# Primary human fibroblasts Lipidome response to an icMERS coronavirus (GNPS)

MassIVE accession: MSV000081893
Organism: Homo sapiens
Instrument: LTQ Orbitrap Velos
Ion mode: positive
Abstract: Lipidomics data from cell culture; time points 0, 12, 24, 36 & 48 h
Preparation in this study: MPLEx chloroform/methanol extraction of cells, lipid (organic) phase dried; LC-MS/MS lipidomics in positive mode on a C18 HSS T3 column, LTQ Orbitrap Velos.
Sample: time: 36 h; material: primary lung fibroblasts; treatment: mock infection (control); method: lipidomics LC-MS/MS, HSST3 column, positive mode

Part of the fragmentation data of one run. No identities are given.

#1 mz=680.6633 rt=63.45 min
383.3898 [81] 407.4675 [51] 575.6913 [47] 593.6949 [147] 604.7380 [171] 620.8746 [43] 622.6282 [463] 623.6824 [50] 624.5312 [150] 644.4404 [66] 645.6151 [99] 661.8635 [90] 662.7538 [999] 663.6752 [322]

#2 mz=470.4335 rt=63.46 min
300.3624 [999] 451.5327 [878]

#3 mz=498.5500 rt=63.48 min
479.7784 [999] 480.8035 [48]

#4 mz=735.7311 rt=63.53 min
184.0282 [999] 185.0246 [125] 550.5417 [97] 594.6768 [544] 630.6882 [126] 648.6410 [263] 675.7507 [90] 677.7284 [110] 679.7028 [57] 699.7822 [64] 700.8513 [67] 716.9008 [176] 717.7996 [368] 718.7429 [137]

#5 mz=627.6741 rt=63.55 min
132.1381 [195] 496.5443 [999] 627.6783 [39]

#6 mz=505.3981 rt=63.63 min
123.0432 [93] 137.1080 [89] 151.1542 [140] 165.1651 [58] 193.1865 [76] 281.1920 [76] 351.3396 [68] 393.4710 [61] 447.4354 [72] 449.5095 [69] 469.5214 [111] 486.8150 [89] 487.5291 [999] 488.4641 [165]

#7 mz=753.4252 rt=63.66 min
340.0060 [178] 361.3617 [338] 379.3776 [999] 392.3417 [28] 393.3340 [23] 697.5885 [113] 735.1062 [53] 736.3129 [445]

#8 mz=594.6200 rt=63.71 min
239.2018 [345] 267.2541 [768] 295.2920 [802] 300.3236 [79] 309.3156 [460] 310.3268 [481] 323.3492 [515] 327.3524 [122] 328.3366 [238] 356.4131 [68] 565.7068 [102] 575.7567 [87] 576.6802 [999] 577.6474 [82]

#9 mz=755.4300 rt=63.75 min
340.0255 [149] 341.0013 [96] 342.0732 [142] 361.4224 [486] 379.4030 [999] 380.4190 [390] 381.4498 [816] 614.7006 [35] 624.9702 [46] 695.4734 [26] 696.4609 [39] 736.1079 [22] 737.0830 [81] 738.2755 [993]

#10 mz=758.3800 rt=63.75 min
149.0445 [62] 184.0729 [999] 221.0839 [38] 225.0426 [29] 281.0503 [83] 299.0609 [106] 339.2885 [92] 341.0169 [44] 355.0692 [60] 359.0275 [69] 367.3198 [33] 415.0355 [68] 429.0879 [38] 758.3813 [231]

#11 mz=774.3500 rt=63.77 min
184.0500 [999] 390.2932 [38] 632.7129 [69] 633.7073 [401] 731.6693 [37] 755.7863 [95] 756.7729 [152]

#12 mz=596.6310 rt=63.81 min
240.2973 [85] 267.3292 [193] 272.3399 [421] 295.3510 [192] 311.3684 [56] 329.3368 [94] 522.6657 [72] 536.6611 [81] 540.6871 [56] 560.7651 [88] 577.7823 [216] 578.7371 [999] 579.6849 [167]

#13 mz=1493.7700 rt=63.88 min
647.1604 [369] 871.9292 [596] 873.6229 [802] 895.6204 [374] 897.6818 [603] 899.7006 [388] 1324.2806 [330] 1434.4945 [761] 1435.2545 [555] 1457.5925 [595] 1475.4286 [360] 1476.1172 [999] 1477.5540 [922] 1485.2607 [301]

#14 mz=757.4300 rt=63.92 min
184.0746 [165] 342.1240 [353] 343.0683 [122] 362.3945 [160] 381.4411 [999] 382.4282 [262] 383.4308 [214] 697.8004 [158] 698.6852 [130] 699.6819 [83] 721.8198 [94] 738.8112 [331] 739.7483 [965] 740.4695 [737]

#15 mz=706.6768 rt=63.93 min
184.0728 [999] 327.0773 [26] 453.2173 [58] 454.2211 [72] 579.3572 [55] 580.3618 [136] 706.6695 [22]

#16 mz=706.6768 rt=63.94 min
184.0912 [481] 453.2661 [123] 454.4219 [78] 565.6354 [54] 579.4740 [999] 580.4706 [894] 630.6791 [95] 648.7238 [154] 658.8680 [83] 659.8301 [73] 670.8917 [45] 687.9272 [125] 688.7786 [372] 689.7495 [146]

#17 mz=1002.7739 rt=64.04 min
549.7418 [52] 550.6434 [69] 577.6862 [73] 578.6640 [70] 609.6322 [56] 660.8250 [431] 678.7924 [54] 926.8495 [77] 942.9805 [77] 944.9673 [54] 967.0214 [50] 970.9386 [60] 984.8357 [999] 985.9749 [137]

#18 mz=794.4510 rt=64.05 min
184.0726 [270] 252.2676 [116] 264.2677 [999] 282.2782 [104] 614.6181 [23] 616.6377 [40] 632.6323 [24]

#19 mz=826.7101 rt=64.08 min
183.9960 [532] 627.6454 [31] 641.7681 [43] 643.7413 [33] 646.7866 [128] 685.7072 [999] 767.5688 [497] 768.7311 [47] 770.6754 [33] 782.7899 [39] 783.6725 [232] 808.7296 [639] 809.6012 [57]

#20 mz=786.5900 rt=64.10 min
184.0745 [999] 467.4719 [25] 481.4821 [36] 601.6327 [41] 645.7281 [171] 726.7781 [60] 727.6766 [46] 728.8064 [25] 736.3127 [26] 737.6174 [522] 754.7882 [83] 767.8505 [46] 768.8125 [114]

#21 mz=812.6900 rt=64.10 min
184.0135 [674] 207.9463 [244] 605.6237 [254] 627.6248 [999] 632.7405 [69] 671.7101 [230] 714.6604 [127] 725.6106 [274] 752.7747 [51] 753.6952 [479] 756.6506 [59] 777.7406 [69] 794.7894 [454] 795.7101 [75]

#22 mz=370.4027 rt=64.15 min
244.2313 [27] 283.3233 [28] 300.3141 [999] 314.3560 [33] 352.4071 [418] 370.4080 [891]

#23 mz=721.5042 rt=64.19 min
184.0367 [744] 185.0232 [212] 296.3001 [73] 534.6561 [651] 535.6342 [999] 536.6501 [286] 580.5432 [108] 594.4528 [113] 661.6565 [107] 663.7125 [90] 685.7979 [88] 702.7814 [399] 703.7379 [385] 704.7002 [82]

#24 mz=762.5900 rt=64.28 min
184.0925 [999] 185.0834 [109] 186.0402 [30] 534.6389 [25] 535.6517 [24] 577.6202 [240] 621.7905 [22] 702.8646 [25] 743.8154 [38] 744.8379 [112] 745.7073 [33]

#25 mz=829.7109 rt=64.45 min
184.0296 [999] 184.9872 [137] 687.7218 [42] 688.7533 [80] 689.7179 [635] 771.5748 [77] 787.7795 [37] 811.9758 [43] 812.8398 [398] 813.8342 [25]

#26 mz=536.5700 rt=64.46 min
268.3085 [29] 270.3074 [30] 281.0528 [174] 284.3057 [48] 501.5933 [29] 503.1652 [311] 517.7659 [38] 519.0815 [999] 519.8217 [73]

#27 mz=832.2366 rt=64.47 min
149.0445 [328] 184.0729 [195] 221.0838 [398] 225.0423 [192] 239.0943 [219] 281.0504 [310] 285.0089 [232] 299.0609 [463] 341.0169 [156] 344.9756 [93] 355.0692 [999] 359.0276 [250] 400.9838 [84] 415.0354 [222]

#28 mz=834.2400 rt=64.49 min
149.0443 [617] 184.0727 [434] 221.0836 [572] 225.0422 [292] 239.0940 [346] 281.0500 [382] 285.0085 [291] 299.0606 [583] 300.0611 [199] 301.0578 [218] 355.0687 [999] 356.0691 [505] 357.0662 [682] 359.0273 [248]

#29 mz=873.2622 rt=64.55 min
124.9995 [24] 184.0727 [999] 185.0767 [155] 186.0784 [37] 274.9655 [21] 622.6471 [26] 689.5834 [30] 813.5629 [33] 814.5804 [30]

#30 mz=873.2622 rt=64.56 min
184.0815 [334] 185.1544 [122] 599.6765 [254] 687.7792 [348] 785.7036 [115] 786.8478 [91] 812.7683 [133] 813.8098 [999] 814.6987 [538] 817.1521 [72] 817.8677 [128] 854.9180 [590] 855.9438 [369] 856.7803 [113]

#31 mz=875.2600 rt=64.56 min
92.0690 [33] 120.9665 [61] 124.9999 [38] 146.9810 [76] 164.0082 [64] 184.0727 [999] 227.1983 [56] 299.8344 [38] 317.9333 [34] 368.9275 [36] 550.8707 [34] 733.6058 [132] 734.6177 [113] 815.5903 [78]

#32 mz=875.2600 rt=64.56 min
184.0156 [284] 601.6787 [96] 689.7960 [367] 690.7159 [439] 733.7948 [543] 734.8091 [248] 798.8220 [157] 815.6777 [999] 816.6857 [544] 831.7439 [381] 832.5991 [328] 839.9683 [99] 856.9789 [339] 857.9978 [419]

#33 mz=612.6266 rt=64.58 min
191.1527 [104] 262.2085 [636] 264.2740 [193] 283.0373 [76] 355.1002 [486] 356.1054 [373] 357.0585 [999] 373.1833 [77] 547.6445 [86] 577.6329 [93] 579.0091 [118] 593.6816 [90] 594.6426 [389] 595.4520 [221]

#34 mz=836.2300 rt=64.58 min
149.0444 [646] 184.0728 [886] 221.0835 [525] 223.0803 [306] 239.0943 [316] 281.0502 [320] 283.0471 [360] 299.0608 [452] 301.0578 [360] 355.0693 [590] 356.0692 [548] 357.0665 [999] 358.0670 [362] 652.5983 [539]

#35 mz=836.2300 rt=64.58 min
281.0147 [190] 282.0337 [129] 283.0055 [210] 355.0679 [488] 356.0715 [518] 357.0423 [999] 358.0468 [372] 359.0512 [329] 431.0804 [130] 505.1260 [168] 507.1302 [124] 776.6654 [589] 777.6592 [331] 819.0775 [115]

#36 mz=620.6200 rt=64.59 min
250.2520 [624] 251.2556 [776] 252.2573 [214] 253.2712 [114] 264.2678 [701] 265.2708 [999] 266.2732 [293] 268.2625 [122] 269.2659 [169] 282.2783 [146] 283.2816 [205] 354.3717 [84] 592.6378 [116] 602.6198 [303]

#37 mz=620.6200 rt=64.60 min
250.2814 [112] 251.2739 [156] 252.2986 [58] 264.3145 [131] 265.3030 [220] 266.2870 [94] 354.4324 [23] 589.7233 [21] 590.7419 [124] 592.7600 [68] 600.7504 [21] 601.8598 [138] 602.7383 [999] 603.7438 [26]

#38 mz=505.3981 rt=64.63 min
123.0493 [96] 151.1088 [163] 165.1545 [103] 193.1390 [108] 264.2935 [94] 281.2478 [103] 309.3022 [100] 323.3597 [97] 337.3480 [139] 351.3498 [116] 379.4239 [116] 421.4757 [172] 449.4771 [125] 487.5559 [999]

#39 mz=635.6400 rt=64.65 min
245.1724 [151] 313.3134 [121] 429.3955 [233] 430.4214 [130] 523.5276 [69] 561.7718 [64] 575.5572 [165] 577.6848 [78] 578.9946 [74] 579.6317 [217] 599.7489 [100] 603.7127 [96] 617.6762 [999] 618.6760 [618]

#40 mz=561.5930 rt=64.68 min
123.0795 [42] 151.1574 [48] 165.1408 [53] 309.2851 [45] 351.3775 [42] 393.4311 [50] 435.5000 [59] 477.4867 [96] 503.5855 [113] 519.6310 [68] 525.5588 [83] 542.6270 [102] 543.6413 [999] 544.5973 [135]

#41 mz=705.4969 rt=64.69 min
184.0729 [218] 185.0767 [21] 327.0773 [205] 453.2180 [619] 579.3583 [999] 705.4990 [828]

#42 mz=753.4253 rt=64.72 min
340.0219 [183] 361.4105 [329] 362.3251 [46] 364.3877 [24] 379.4000 [999] 392.3545 [100] 393.3893 [88] 622.7770 [41] 696.7233 [80] 697.6730 [66] 734.6526 [63] 735.7750 [242] 736.4994 [304]

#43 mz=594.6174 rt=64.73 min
239.2277 [114] 267.2447 [356] 295.3013 [535] 298.3456 [51] 300.3326 [63] 309.3460 [175] 310.3445 [224] 323.3344 [295] 356.3954 [49] 536.6072 [167] 559.6711 [118] 575.8776 [57] 576.6950 [999] 577.6214 [609]

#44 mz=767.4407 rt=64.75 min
340.0656 [158] 375.4018 [397] 393.3964 [999] 625.6627 [67] 626.6058 [311] 636.8126 [51] 650.7902 [65] 707.6644 [42] 709.6794 [42] 710.6018 [55] 711.6532 [295] 748.7698 [105] 749.8654 [470] 750.5699 [292]

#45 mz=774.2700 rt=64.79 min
149.0443 [485] 167.0549 [124] 184.0726 [999] 221.0835 [779] 222.0841 [171] 223.0798 [193] 225.0421 [568] 226.0420 [123] 227.0384 [156] 239.0939 [410] 281.0501 [175] 295.1017 [200] 299.0605 [256] 301.0577 [119]

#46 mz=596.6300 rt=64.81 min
201.0972 [198] 267.2385 [112] 268.2892 [115] 296.3247 [175] 297.2755 [106] 324.3289 [197] 328.3980 [113] 340.3709 [212] 521.3968 [157] 560.6503 [323] 561.7155 [320] 577.6962 [102] 578.7068 [847] 579.6609 [999]

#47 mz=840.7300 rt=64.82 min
124.9993 [25] 146.9812 [137] 184.0726 [999] 185.0759 [45] 207.9973 [56] 655.6232 [23] 656.6245 [71] 657.6304 [330] 775.5439 [38] 781.6221 [239]

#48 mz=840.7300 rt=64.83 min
184.1000 [66] 655.6025 [355] 656.5238 [20] 657.6902 [33] 660.8074 [99] 699.7886 [71] 763.6514 [54] 780.6501 [119] 781.6782 [999] 782.6583 [32] 793.7407 [95] 797.7152 [39] 822.7877 [400] 823.7239 [26]

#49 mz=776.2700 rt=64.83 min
184.0367 [999] 221.0556 [359] 222.0600 [213] 223.0693 [264] 295.1359 [200] 296.1632 [180] 297.0934 [395] 370.2072 [182] 371.1434 [434] 372.1415 [239] 392.3328 [297] 591.6198 [253] 757.8971 [181] 759.1158 [717]

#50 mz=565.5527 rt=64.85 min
253.2539 [240] 281.3004 [535] 282.2670 [139] 291.3106 [243] 297.2843 [240] 299.3131 [171] 309.3304 [999] 310.3004 [182] 327.3622 [207] 536.6807 [718] 537.6537 [700] 546.6570 [473] 547.6385 [830] 548.5552 [136]

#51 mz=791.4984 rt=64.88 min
184.0389 [124] 184.9842 [41] 321.9687 [124] 417.4907 [335] 435.4905 [677] 605.7171 [170] 606.6302 [999] 607.2324 [56] 650.6653 [38] 772.7795 [43] 774.0099 [107] 774.6495 [94]

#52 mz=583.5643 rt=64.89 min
201.1135 [30] 229.1687 [95] 298.3712 [30] 313.3541 [103] 519.7158 [56] 523.0177 [41] 527.4701 [185] 536.6455 [32] 537.6370 [40] 547.6257 [40] 548.6168 [130] 564.7018 [181] 565.6264 [999] 566.6396 [220]

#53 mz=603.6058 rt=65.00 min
365.3759 [83] 379.3256 [88] 393.3651 [93] 407.4371 [92] 421.4178 [102] 435.4256 [117] 449.4776 [99] 463.4826 [114] 477.5456 [117] 491.5411 [77] 505.5388 [95] 519.5445 [117] 567.6571 [114] 585.6561 [999]

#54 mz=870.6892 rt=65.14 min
184.0210 [999] 340.0591 [30] 606.5649 [27] 685.7367 [118] 729.8126 [21] 790.5128 [27] 810.8269 [40] 811.7383 [86] 812.8135 [37] 852.0201 [63] 852.9346 [199] 853.9113 [31]

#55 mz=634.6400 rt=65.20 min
95.0853 [23] 121.1009 [21] 252.2677 [104] 253.2712 [123] 254.2746 [37] 264.2678 [725] 265.2711 [999] 266.2744 [341] 268.2990 [58] 282.2784 [170] 283.2817 [231] 284.2845 [87] 369.3909 [34] 616.6321 [84]

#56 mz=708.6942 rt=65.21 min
409.3575 [226] 603.6512 [138] 620.8004 [120] 621.7023 [266] 632.7162 [683] 645.7498 [155] 650.7000 [999] 651.5608 [417] 652.5579 [576] 663.5178 [240] 673.6704 [260] 689.7906 [274] 690.7238 [726] 691.7186 [894]

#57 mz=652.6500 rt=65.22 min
300.3729 [36] 368.4489 [37] 482.5614 [38] 589.7322 [64] 606.7742 [162] 616.8315 [82] 633.8848 [119] 634.8423 [999] 635.8145 [110]

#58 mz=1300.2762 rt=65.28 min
655.4333 [88] 666.4258 [90] 673.4958 [93] 696.6195 [98] 697.6281 [112] 698.5363 [140] 717.7571 [130] 969.7767 [105] 1241.2365 [91] 1243.7828 [112] 1268.1306 [101] 1282.1667 [458] 1282.9617 [95] 1300.2942 [999]

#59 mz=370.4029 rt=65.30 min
300.3158 [235] 352.4064 [999] 353.2927 [39]

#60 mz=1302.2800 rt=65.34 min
665.7159 [362] 691.6195 [259] 693.5948 [278] 694.7167 [262] 699.6863 [517] 714.6661 [311] 721.6473 [234] 919.9119 [242] 1112.2881 [344] 1155.2747 [217] 1243.4042 [296] 1270.5637 [346] 1284.1383 [910] 1285.1963 [999]

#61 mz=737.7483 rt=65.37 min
413.2981 [80] 485.3615 [11] 606.7998 [13] 639.6271 [14] 677.1296 [12] 677.8635 [21] 679.8130 [48] 681.6608 [130] 701.7629 [15] 702.7052 [105] 719.1542 [21] 719.7911 [211] 720.7233 [78] 737.7399 [999]

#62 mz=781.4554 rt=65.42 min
340.0341 [185] 389.4239 [436] 407.4134 [999] 408.1610 [30] 762.9144 [21] 764.3444 [301]

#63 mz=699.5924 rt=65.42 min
269.2980 [53] 357.3379 [450] 375.3178 [147] 385.3263 [24] 429.3557 [999] 430.0884 [43] 447.3680 [31] 680.8475 [38] 681.7095 [417]

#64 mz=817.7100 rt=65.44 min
184.0907 [999] 185.0783 [143] 186.0520 [44] 676.7437 [126] 799.0062 [21] 799.8542 [266]

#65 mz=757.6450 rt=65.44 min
183.9668 [73] 503.2592 [88] 616.7567 [72] 626.7505 [97] 640.8101 [141] 645.6310 [79] 672.7363 [199] 697.6975 [149] 698.7734 [85] 699.6727 [787] 721.7670 [114] 738.9417 [194] 739.8345 [999] 740.8595 [105]

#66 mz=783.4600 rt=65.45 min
184.0811 [73] 340.0748 [142] 341.1096 [99] 342.1085 [107] 389.4631 [431] 390.4811 [268] 391.4475 [325] 407.4545 [999] 408.4933 [639] 409.4680 [767] 723.6844 [288] 724.6243 [145] 765.0066 [196] 766.2542 [817]

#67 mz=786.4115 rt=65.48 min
184.0297 [999] 339.3173 [112] 392.3067 [146] 395.3858 [61] 448.4004 [595] 474.4291 [44] 601.6619 [59] 699.5929 [90] 725.6268 [42] 726.6682 [71] 727.6462 [40] 767.8604 [177] 768.8108 [375] 769.7618 [47]

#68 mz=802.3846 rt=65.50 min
184.0636 [999] 185.0103 [49] 661.6904 [917] 662.6681 [23] 741.8942 [26] 742.8269 [32] 743.7948 [26] 759.6815 [57] 766.0409 [24] 770.7522 [21] 783.8734 [224] 784.8499 [255] 785.8187 [31]

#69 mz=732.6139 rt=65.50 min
102.9846 [166] 120.9951 [484] 124.9995 [49] 184.0728 [999] 193.0160 [43]

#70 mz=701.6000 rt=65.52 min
357.3150 [330] 358.3234 [446] 359.3279 [325] 375.2883 [108] 376.3482 [158] 377.3072 [109] 429.3789 [504] 430.3764 [999] 431.3389 [937] 643.8359 [46] 681.7639 [48] 682.7259 [549] 683.6819 [965] 684.5233 [59]

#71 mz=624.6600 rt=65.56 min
268.3300 [258] 269.3321 [52] 301.3241 [92] 324.4015 [452] 357.3424 [127] 588.8004 [100] 605.8032 [279] 606.7881 [999]

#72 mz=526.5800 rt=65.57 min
507.8020 [999] 508.7471 [70]

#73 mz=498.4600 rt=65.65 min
240.2681 [6] 241.2711 [6] 268.2991 [7] 269.3026 [11] 297.3336 [7] 479.5372 [9] 498.4656 [999]

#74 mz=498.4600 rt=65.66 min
479.6922 [999] 483.5807 [685]

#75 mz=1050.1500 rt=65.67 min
268.2992 [22] 296.3300 [22] 524.5756 [493] 525.5788 [999] 526.5822 [498]

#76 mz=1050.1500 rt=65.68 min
524.7842 [587] 525.6754 [999] 526.5886 [474]

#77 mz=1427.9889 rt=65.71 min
792.7897 [275] 793.9919 [230] 808.8013 [262] 820.6340 [203] 824.9197 [274] 851.6033 [373] 852.6897 [449] 853.6508 [249] 865.4276 [322] 1218.1859 [206] 1369.1648 [406] 1375.5033 [196] 1411.2074 [999] 1412.0942 [443]

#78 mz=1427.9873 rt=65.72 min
819.0260 [401] 825.8201 [940] 827.6490 [483] 850.6002 [494] 851.7502 [934] 853.6765 [496] 865.6411 [380] 1128.6725 [448] 1274.3700 [367] 1365.4421 [371] 1368.4034 [587] 1396.2258 [508] 1409.7118 [999] 1410.4551 [798]

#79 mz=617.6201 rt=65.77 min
267.2291 [117] 281.2379 [101] 309.2763 [112] 323.2658 [127] 351.3347 [114] 365.3423 [127] 379.3728 [122] 393.3788 [131] 407.4213 [104] 435.4103 [102] 449.5118 [110] 477.4871 [103] 561.6027 [104] 599.6442 [999]

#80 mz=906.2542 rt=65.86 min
149.0446 [500] 184.0729 [319] 221.0839 [626] 225.0424 [443] 239.0944 [341] 281.0505 [356] 285.0089 [338] 299.0610 [538] 341.0169 [526] 355.0693 [999] 359.0277 [873] 400.9840 [145] 415.0356 [181] 429.0879 [296]

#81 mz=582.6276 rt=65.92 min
296.2995 [94] 298.3154 [418] 300.3424 [356] 301.2867 [83] 328.3911 [88] 522.5801 [148] 524.4045 [110] 526.5677 [94] 536.6496 [156] 547.7162 [142] 550.6203 [105] 563.7316 [450] 564.6684 [999] 565.5728 [576]

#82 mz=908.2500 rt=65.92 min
149.0443 [847] 221.0835 [881] 225.0421 [623] 239.0941 [474] 281.0501 [390] 285.0085 [435] 299.0606 [633] 341.0163 [551] 355.0686 [999] 356.0690 [472] 357.0659 [527] 359.0272 [928] 360.0272 [386] 361.0244 [471]

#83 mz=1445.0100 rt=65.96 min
806.8354 [326] 817.6970 [352] 820.8976 [389] 825.3484 [329] 842.5464 [355] 858.6271 [400] 871.6438 [995] 873.5601 [381] 891.4307 [538] 1164.7271 [317] 1182.9932 [363] 1287.3342 [332] 1305.9745 [424] 1427.4767 [999]

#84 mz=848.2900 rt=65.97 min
149.0444 [585] 167.0548 [122] 184.0726 [999] 221.0835 [876] 222.0836 [167] 223.0799 [172] 225.0420 [661] 226.0421 [201] 227.0387 [147] 239.0939 [454] 240.0944 [131] 281.0498 [218] 295.1022 [207] 299.0604 [348]

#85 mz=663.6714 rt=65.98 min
439.2021 [155] 495.2641 [999] 551.3273 [636] 607.3897 [168]

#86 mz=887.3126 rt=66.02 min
307.1992 [71] 702.8477 [75] 799.7867 [64] 825.1172 [68] 826.9877 [262] 827.7687 [352] 828.7905 [228] 829.8158 [104] 851.0630 [75] 851.9727 [110] 854.8796 [85] 855.9392 [100] 868.9349 [999] 869.9055 [828]

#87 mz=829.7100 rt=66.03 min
184.0359 [999] 573.6052 [27] 687.7314 [28] 688.7855 [203] 769.7704 [68] 770.8300 [32] 771.8286 [58] 783.9553 [27] 793.9183 [44] 797.8745 [32] 811.7830 [498] 812.8456 [67]

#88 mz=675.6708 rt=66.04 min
351.3896 [98] 505.6847 [35] 601.7012 [44] 615.7069 [70] 616.7491 [54] 617.7567 [41] 619.6924 [861] 620.5420 [40] 629.7845 [105] 639.8004 [85] 643.8521 [64] 656.9199 [188] 657.7996 [999] 658.7654 [138]

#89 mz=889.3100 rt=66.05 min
531.7704 [77] 800.8331 [99] 801.7708 [84] 829.0563 [246] 829.8336 [259] 830.8734 [390] 831.7866 [283] 845.9545 [79] 854.0138 [137] 856.9911 [82] 857.7458 [107] 870.9800 [999] 871.9246 [968] 872.9211 [111]

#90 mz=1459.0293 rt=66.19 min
820.6847 [486] 821.8325 [737] 857.8136 [514] 859.8243 [389] 871.5813 [807] 881.6277 [528] 883.7131 [400] 885.5972 [906] 1056.9471 [526] 1399.2462 [400] 1423.8580 [471] 1427.2642 [514] 1440.6603 [999] 1441.4467 [758]

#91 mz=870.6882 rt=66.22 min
184.0402 [999] 613.6685 [30] 614.6742 [35] 685.7855 [105] 729.7634 [88] 757.8572 [34] 810.8411 [64] 811.8025 [89] 812.8596 [78] 827.7378 [73] 838.8853 [35] 852.0276 [131] 852.9504 [324] 853.9183 [41]
